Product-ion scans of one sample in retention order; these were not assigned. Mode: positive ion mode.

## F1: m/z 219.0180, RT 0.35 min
98.9761[999]
116.9865[525]
132.9589[40]
134.9970[181]
141.0008[63]
177.0076[108]
177.0345[116]

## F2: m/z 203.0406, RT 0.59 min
101.0090[286]
119.0195[999]
124.9391[22]
137.0299[198]
142.9497[43]
160.9603[46]
161.0300[380]
166.9498[67]
179.0406[275]
184.9605[33]

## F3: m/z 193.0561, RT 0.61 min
101.0089[301]
119.0194[999]
132.9586[138]
133.0349[77]
137.0298[182]
143.0192[39]
150.9691[126]
161.0299[922]
175.0456[43]
179.0405[650]

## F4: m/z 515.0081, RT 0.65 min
104.9929[999]
186.9959[880]
268.9991[686]

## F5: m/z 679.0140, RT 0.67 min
104.9929[579]
186.9959[846]
268.9991[999]
351.0024[52]
433.0057[126]

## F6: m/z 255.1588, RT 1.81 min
70.0656[25]
94.0294[25]
167.1185[23]
168.1218[56]
194.1293[22]
195.1134[202]
195.1328[124]
196.1169[999]
238.1390[61]

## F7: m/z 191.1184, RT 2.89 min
98.9761[999]
112.9916[52]
116.9865[619]
131.0021[71]
134.9970[232]
149.0126[67]
173.1080[91]
177.0078[49]
177.0345[74]
191.1185[267]

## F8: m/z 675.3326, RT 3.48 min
70.0660[138]
112.0876[115]
215.1395[104]
241.1304[543]
269.1250[104]
280.2733[68]
291.7326[80]
320.0938[70]
658.3095[86]
675.3335[999]

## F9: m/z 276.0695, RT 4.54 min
84.0452[84]
84.0814[8]
120.0814[415]
129.1029[12]
186.0922[49]
231.1135[285]
258.0590[20]
259.1085[301]
276.0697[999]

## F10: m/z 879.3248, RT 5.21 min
76.0152[25]
166.0416[25]
299.0705[33]
317.0818[637]
335.0917[321]
359.0920[999]
377.1030[194]
415.0459[28]
559.1866[132]
804.0695[34]

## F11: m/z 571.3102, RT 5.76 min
70.0660[689]
72.0818[146]
86.0973[51]
133.0612[100]
197.1290[60]
213.0874[120]
215.1396[292]
230.1142[999]
232.0148[33]
243.1340[104]

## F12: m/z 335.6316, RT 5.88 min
60.0453[141]
70.0660[657]
84.0816[118]
86.0972[210]
98.9760[141]
129.1022[94]
208.0886[96]
258.0591[104]
292.1154[999]
327.1282[102]

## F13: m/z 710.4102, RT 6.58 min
70.0660[622]
181.0978[133]
183.1500[167]
199.1082[221]
211.1448[202]
296.1618[140]
367.2361[114]
403.2202[146]
500.2730[999]
710.4116[115]

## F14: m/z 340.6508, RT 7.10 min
70.0660[114]
72.0817[711]
98.9760[780]
116.9865[357]
268.1138[129]
285.1128[98]
291.1165[228]
309.1125[198]
327.1237[999]
340.6510[156]

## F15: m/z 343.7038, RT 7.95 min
70.0661[999]
86.0972[44]
169.1090[37]
197.1041[49]
214.1307[89]
229.1555[147]
301.0869[137]
302.0904[121]
319.0974[43]
320.1006[44]

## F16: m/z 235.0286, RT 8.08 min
56.9657[729]
98.9760[999]
110.0718[60]
116.9865[522]
134.9969[203]
179.1071[64]
193.0178[57]
211.0284[716]
229.0388[401]
235.0284[317]

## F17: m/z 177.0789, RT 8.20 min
98.9760[999]
116.9865[628]
131.0689[75]
132.9587[56]
134.9969[241]
144.0448[297]
146.0605[841]
159.0683[960]
163.0185[97]
177.0791[316]

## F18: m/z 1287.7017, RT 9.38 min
199.1085[210]
217.1345[182]
227.1033[311]
229.1190[51]
229.1551[124]
245.1286[145]
344.1825[999]
415.2353[44]
588.3041[442]
758.4101[347]

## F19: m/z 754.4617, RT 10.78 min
70.0660[999]
86.0971[250]
183.1496[151]
215.1396[257]
226.1195[79]
229.1555[283]
265.1666[163]
481.2929[91]
544.2817[170]
754.4659[510]

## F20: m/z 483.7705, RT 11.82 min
70.0660[999]
72.0817[87]
86.0971[48]
169.1340[126]
197.1289[107]
263.1396[145]
296.1973[98]
360.1929[113]
395.2672[59]
409.2104[42]

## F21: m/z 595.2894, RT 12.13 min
70.0660[999]
86.0973[81]
199.1237[96]
227.1185[499]
235.1082[281]
244.1299[244]
255.1135[988]
296.1765[429]
324.1715[425]
352.1657[119]

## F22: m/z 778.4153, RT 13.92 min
70.0660[836]
184.1124[95]
241.1339[380]
249.1240[545]
269.1290[999]
310.1915[596]
338.1871[647]
366.1819[577]
413.2411[331]
463.2347[87]

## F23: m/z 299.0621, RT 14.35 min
73.0477[65]
87.9376[61]
91.0583[52]
126.1454[52]
235.7639[64]
281.0516[77]
283.0312[91]
283.0474[72]
285.0271[398]
299.0625[999]

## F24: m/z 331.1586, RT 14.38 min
54.0120[47]
57.0709[39]
98.9760[999]
116.9864[760]
134.9968[86]
210.1178[48]
211.1209[51]
299.1628[741]
312.8694[52]

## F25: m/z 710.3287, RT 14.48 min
208.7751[58]
251.1367[62]
348.1899[68]
357.1323[97]
403.1403[95]
470.5054[61]
500.1918[92]
567.2711[211]
613.2772[216]
710.3272[999]

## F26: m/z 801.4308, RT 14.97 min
70.0660[658]
183.1497[179]
211.1446[134]
229.1552[999]
268.0724[205]
297.7603[24]
335.1509[547]
363.1463[370]
460.2002[135]
633.5602[28]

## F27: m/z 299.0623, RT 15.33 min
67.0552[46]
73.0476[51]
268.9976[59]
283.0484[186]
285.0280[548]
299.0622[999]

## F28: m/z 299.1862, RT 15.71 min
135.0295[85]
151.0245[305]
153.0402[467]
167.0195[453]
169.0351[778]
185.0301[829]
217.1079[66]
235.1186[999]
251.1135[182]
299.1859[115]

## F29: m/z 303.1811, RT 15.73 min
137.0087[71]
153.0038[362]
155.0195[176]
171.0144[999]
185.0299[69]
219.0871[126]
221.1029[230]
237.0979[796]
285.1702[90]
303.1813[960]

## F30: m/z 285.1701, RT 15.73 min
137.0089[89]
153.0038[363]
155.0195[198]
171.0145[999]
219.0874[84]
221.1030[124]
237.0979[440]
285.1702[21]

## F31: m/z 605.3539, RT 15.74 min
137.0087[33]
153.0040[62]
155.0194[32]
171.0146[218]
198.0305[31]
219.0861[59]
221.1029[123]
237.0979[239]
285.1706[175]
303.1814[999]

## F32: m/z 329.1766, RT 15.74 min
81.0707[213]
165.0210[40]
181.0161[639]
197.0106[330]
199.0269[143]
229.0891[68]
247.0990[294]
249.0794[42]
315.2528[57]
329.1778[999]

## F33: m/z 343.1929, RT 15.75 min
81.0705[140]
181.0161[455]
195.0321[146]
197.0112[55]
211.0262[141]
229.0891[50]
240.2332[46]
247.0996[213]
263.0940[128]
343.1937[999]

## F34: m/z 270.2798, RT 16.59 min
57.0708[150]
71.0864[165]
76.9042[14]
104.9930[64]
105.9965[15]
117.8443[17]
148.0049[15]
158.1544[313]
168.1172[14]
270.2798[999]

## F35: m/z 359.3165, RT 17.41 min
57.0708[999]
67.0551[214]
71.0864[821]
81.0707[496]
83.0863[342]
85.1019[536]
95.0862[621]
97.1018[376]
109.1018[468]
341.3055[726]

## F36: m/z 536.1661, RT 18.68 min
73.0476[191]
91.0581[136]
149.0452[187]
167.0559[335]
239.0958[99]
281.0513[117]
299.0623[999]
344.9767[186]
359.0288[91]
415.0374[137]

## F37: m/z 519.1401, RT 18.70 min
73.0477[204]
91.0582[239]
149.0456[209]
167.0559[249]
239.0952[128]
281.0511[145]
283.0308[79]
299.0626[999]
344.9775[179]
415.0371[121]

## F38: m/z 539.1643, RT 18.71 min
73.0476[315]
91.0581[374]
149.0452[323]
167.0560[489]
299.0625[546]
300.0626[979]
301.0591[999]
302.0595[854]
346.9745[253]
418.0355[425]

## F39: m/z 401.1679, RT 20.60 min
98.0854[56]
133.0179[60]
243.1724[59]
274.9774[114]
323.2805[61]
369.1413[263]
373.1370[100]
387.1515[999]
391.1463[71]
391.1834[104]

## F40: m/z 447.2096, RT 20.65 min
256.9652[57]
274.9756[194]
292.9867[70]
351.1283[87]
369.1408[204]
387.1520[951]
401.1683[49]
405.1629[999]
419.1779[55]
423.1738[64]

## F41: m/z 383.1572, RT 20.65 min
80.1060[202]
109.0485[206]
112.8560[176]
136.8728[203]
159.1375[191]
234.9613[370]
267.9090[211]
341.2376[342]
351.1306[364]
369.1419[999]

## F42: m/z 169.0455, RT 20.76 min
70.0660[89]
104.9640[72]
122.9425[41]
136.9544[38]
136.9900[34]
137.0193[210]
141.0663[37]
144.9980[42]
154.9651[43]
155.0299[999]

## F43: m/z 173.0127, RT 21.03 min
98.9760[76]
112.9582[83]
116.9668[92]
122.9425[233]
130.9823[229]
140.9531[125]
144.9979[194]
156.9981[85]
158.9636[82]
159.0136[999]

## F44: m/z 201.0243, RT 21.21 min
130.9824[110]
144.9979[985]
158.9637[28]
164.9531[25]
168.9980[247]
172.9532[30]
187.0087[999]

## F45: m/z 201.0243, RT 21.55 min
86.0971[27]
126.9874[23]
130.9823[94]
144.9979[999]
164.9530[25]
168.9980[222]
187.0086[862]

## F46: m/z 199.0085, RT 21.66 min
98.9760[131]
102.9688[198]
120.9794[151]
130.9823[184]
140.9665[142]
142.9823[367]
143.0026[315]
158.9772[651]
184.9930[999]
185.0132[289]

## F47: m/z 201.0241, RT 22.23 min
86.0971[24]
130.9823[89]
140.9529[29]
144.9979[965]
158.9637[32]
158.9773[30]
164.9526[33]
168.9980[218]
187.0085[999]

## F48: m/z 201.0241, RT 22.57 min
116.9667[25]
126.9871[25]
130.9822[97]
144.9978[987]
158.9633[27]
164.9528[30]
168.9978[195]
187.0085[999]

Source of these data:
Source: Erwinia endophytica
Mass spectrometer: Q Exactive
Study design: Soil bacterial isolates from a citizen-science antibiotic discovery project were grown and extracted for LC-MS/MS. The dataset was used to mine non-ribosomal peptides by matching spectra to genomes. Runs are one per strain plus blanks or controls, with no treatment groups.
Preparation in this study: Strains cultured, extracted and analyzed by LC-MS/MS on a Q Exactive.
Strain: BSTT30
Study: Tiny Earth JGI strains Batch 1
Keywords: Tiny Earth, JGI, Antibiotic Discovery
Accession: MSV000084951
